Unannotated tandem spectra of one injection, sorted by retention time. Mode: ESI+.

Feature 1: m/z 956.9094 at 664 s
data = [
    (954.656, 8),
    (953.540, 7),
    (566.898, 6),
    (524.639, 11),
    (524.601, 10),
    (523.598, 25),
    (522.597, 100),
    (494.566, 13),
    (339.210, 6),
    (226.952, 8)
]

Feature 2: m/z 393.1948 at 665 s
data = [
    (390.260, 40),
    (352.083, 42),
    (327.194, 38),
    (269.190, 37),
    (257.078, 37),
    (235.119, 48),
    (226.955, 48),
    (150.026, 43),
    (149.021, 100),
    (135.002, 44)
]

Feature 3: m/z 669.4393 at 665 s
data = [
    (667.567, 33),
    (667.400, 100),
    (666.983, 46),
    (666.479, 31),
    (500.214, 31),
    (283.274, 32),
    (270.304, 29),
    (260.102, 29),
    (226.950, 43),
    (171.110, 30)
]

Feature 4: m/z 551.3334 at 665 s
data = [
    (549.462, 60),
    (503.246, 58),
    (498.294, 44),
    (497.282, 100),
    (482.264, 34),
    (481.267, 34),
    (476.311, 62),
    (287.148, 59),
    (226.952, 34),
    (226.254, 51)
]

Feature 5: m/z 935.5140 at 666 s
data = [
    (933.606, 28),
    (694.292, 30),
    (693.289, 54),
    (607.258, 56),
    (522.598, 97),
    (504.248, 27),
    (503.245, 100),
    (494.566, 74),
    (455.316, 43),
    (226.952, 36)
]

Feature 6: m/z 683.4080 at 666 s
data = [
    (681.447, 60),
    (677.389, 40),
    (668.514, 48),
    (664.460, 43),
    (408.791, 43),
    (397.193, 43),
    (389.234, 42),
    (379.924, 39),
    (311.328, 51),
    (150.127, 100)
]

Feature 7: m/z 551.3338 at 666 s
data = [
    (499.288, 12),
    (498.283, 27),
    (497.432, 7),
    (497.281, 100),
    (482.264, 13),
    (481.259, 12),
    (476.302, 15),
    (441.219, 15),
    (308.120, 9),
    (283.069, 7)
]

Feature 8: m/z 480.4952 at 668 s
data = [
    (478.441, 35),
    (442.292, 32),
    (441.296, 80),
    (382.256, 27),
    (314.295, 28),
    (284.295, 48),
    (257.265, 100),
    (256.264, 73),
    (236.109, 34),
    (228.232, 87)
]

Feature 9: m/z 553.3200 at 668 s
data = [
    (551.632, 27),
    (551.355, 63),
    (551.261, 11),
    (550.627, 23),
    (499.281, 13),
    (498.284, 35),
    (497.280, 100),
    (441.212, 9),
    (282.322, 9),
    (217.171, 9)
]

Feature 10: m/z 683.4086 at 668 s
data = [
    (681.467, 72),
    (681.422, 69),
    (679.397, 72),
    (667.270, 79),
    (594.278, 66),
    (379.936, 63),
    (362.927, 72),
    (235.129, 100),
    (226.960, 64),
    (150.129, 95)
]

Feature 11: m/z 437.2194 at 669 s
data = [
    (435.217, 78),
    (434.965, 87),
    (371.163, 82),
    (367.800, 64),
    (300.966, 79),
    (265.963, 61),
    (252.873, 100),
    (243.285, 63),
    (242.274, 59),
    (215.147, 58)
]

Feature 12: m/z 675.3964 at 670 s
data = [
    (673.285, 97),
    (671.960, 84),
    (619.477, 75),
    (541.344, 80),
    (362.927, 89),
    (271.178, 77),
    (265.965, 79),
    (226.953, 97),
    (184.896, 100),
    (135.080, 72)
]

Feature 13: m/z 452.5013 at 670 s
data = [
    (450.270, 51),
    (449.285, 46),
    (413.268, 100),
    (381.311, 34),
    (365.178, 38),
    (324.725, 38),
    (239.103, 35),
    (227.936, 36),
    (225.100, 34),
    (148.053, 36)
]

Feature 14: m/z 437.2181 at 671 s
data = [
    (435.329, 43),
    (435.293, 49),
    (435.220, 100),
    (434.281, 65),
    (369.156, 44),
    (363.158, 43),
    (315.151, 40),
    (313.163, 45),
    (214.260, 45),
    (199.180, 45)
]

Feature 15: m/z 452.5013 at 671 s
data = [
    (449.453, 46),
    (418.720, 49),
    (415.258, 44),
    (413.266, 100),
    (397.779, 45),
    (380.262, 43),
    (297.217, 47),
    (258.195, 50),
    (236.145, 43),
    (201.080, 43)
]

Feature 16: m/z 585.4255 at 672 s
data = [
    (583.433, 54),
    (582.399, 87),
    (552.842, 53),
    (518.951, 51),
    (501.389, 52),
    (447.901, 55),
    (291.155, 71),
    (281.256, 49),
    (279.187, 48),
    (226.952, 100)
]

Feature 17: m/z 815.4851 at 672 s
data = [
    (812.746, 47),
    (811.605, 41),
    (522.595, 76),
    (518.299, 32),
    (502.270, 87),
    (458.283, 75),
    (405.285, 41),
    (250.934, 44),
    (226.951, 100),
    (203.143, 37)
]

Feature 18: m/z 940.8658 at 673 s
data = [
    (937.553, 42),
    (936.556, 62),
    (695.297, 35),
    (523.601, 53),
    (522.596, 100),
    (505.250, 26),
    (504.250, 52),
    (503.246, 50),
    (494.563, 40),
    (226.951, 27)
]

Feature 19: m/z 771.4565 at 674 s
data = [
    (769.684, 28),
    (635.030, 47),
    (538.060, 29),
    (499.028, 77),
    (431.022, 100),
    (363.021, 37),
    (337.014, 23),
    (287.202, 24),
    (227.008, 98),
    (159.006, 64)
]

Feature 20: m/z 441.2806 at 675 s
data = [
    (439.475, 31),
    (439.438, 66),
    (439.347, 64),
    (438.343, 100),
    (397.443, 42),
    (373.250, 35),
    (371.257, 49),
    (285.911, 28),
    (212.263, 28),
    (156.176, 28)
]

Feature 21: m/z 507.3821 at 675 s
data = [
    (504.506, 13),
    (441.409, 18),
    (349.357, 14),
    (348.349, 15),
    (262.320, 15),
    (236.193, 16),
    (235.188, 100),
    (209.169, 15),
    (195.184, 13),
    (177.168, 13)
]

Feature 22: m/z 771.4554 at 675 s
data = [
    (635.034, 35),
    (567.022, 26),
    (522.729, 35),
    (515.367, 25),
    (499.019, 75),
    (431.023, 57),
    (363.011, 49),
    (268.824, 22),
    (227.007, 100),
    (159.002, 63)
]

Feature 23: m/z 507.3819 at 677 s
data = [
    (505.339, 12),
    (469.443, 24),
    (441.410, 14),
    (437.339, 13),
    (347.341, 24),
    (236.187, 15),
    (235.190, 100),
    (209.163, 19),
    (194.175, 30),
    (177.170, 32)
]

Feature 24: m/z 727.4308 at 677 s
data = [
    (725.737, 74),
    (724.751, 52),
    (686.607, 100),
    (685.610, 60),
    (666.357, 50),
    (419.365, 44),
    (403.335, 66),
    (331.317, 55),
    (260.185, 43),
    (254.943, 45)
]

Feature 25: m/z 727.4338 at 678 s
data = [
    (725.931, 100),
    (686.782, 68),
    (685.768, 68),
    (683.035, 58),
    (593.105, 82),
    (502.602, 57),
    (285.203, 66),
    (252.998, 58),
    (191.167, 56),
    (184.981, 55)
]

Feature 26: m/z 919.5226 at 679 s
data = [
    (917.992, 65),
    (917.107, 46),
    (901.981, 100),
    (875.995, 58),
    (833.955, 56),
    (832.947, 74),
    (591.547, 42),
    (504.496, 43),
    (494.801, 65),
    (227.061, 46)
]

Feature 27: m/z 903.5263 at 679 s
data = [
    (886.981, 53),
    (885.977, 100),
    (854.937, 29),
    (853.941, 37),
    (826.935, 50),
    (825.931, 79),
    (809.931, 30),
    (635.182, 40),
    (455.531, 27),
    (227.060, 41)
]

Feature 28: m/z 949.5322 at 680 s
data = [
    (652.594, 50),
    (593.566, 38),
    (581.554, 32),
    (580.538, 41),
    (579.537, 66),
    (565.552, 77),
    (551.528, 42),
    (522.850, 100),
    (504.496, 43),
    (227.063, 47)
]

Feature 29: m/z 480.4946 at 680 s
data = [
    (478.546, 47),
    (450.452, 35),
    (442.520, 71),
    (441.511, 100),
    (373.458, 33),
    (257.317, 33),
    (212.201, 35),
    (179.091, 38),
    (165.173, 38),
    (108.020, 29)
]

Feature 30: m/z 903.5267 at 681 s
data = [
    (886.987, 54),
    (885.978, 100),
    (854.930, 13),
    (853.940, 28),
    (827.942, 12),
    (826.932, 25),
    (825.926, 50),
    (635.171, 14),
    (592.554, 16),
    (503.491, 12)
]

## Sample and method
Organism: Cyanobacteria
Acquired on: maXis
Preparation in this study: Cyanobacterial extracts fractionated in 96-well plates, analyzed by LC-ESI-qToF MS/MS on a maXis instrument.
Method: LC-ESI-qToF MS/MS, maXis
Dataset: Cyanobacteria
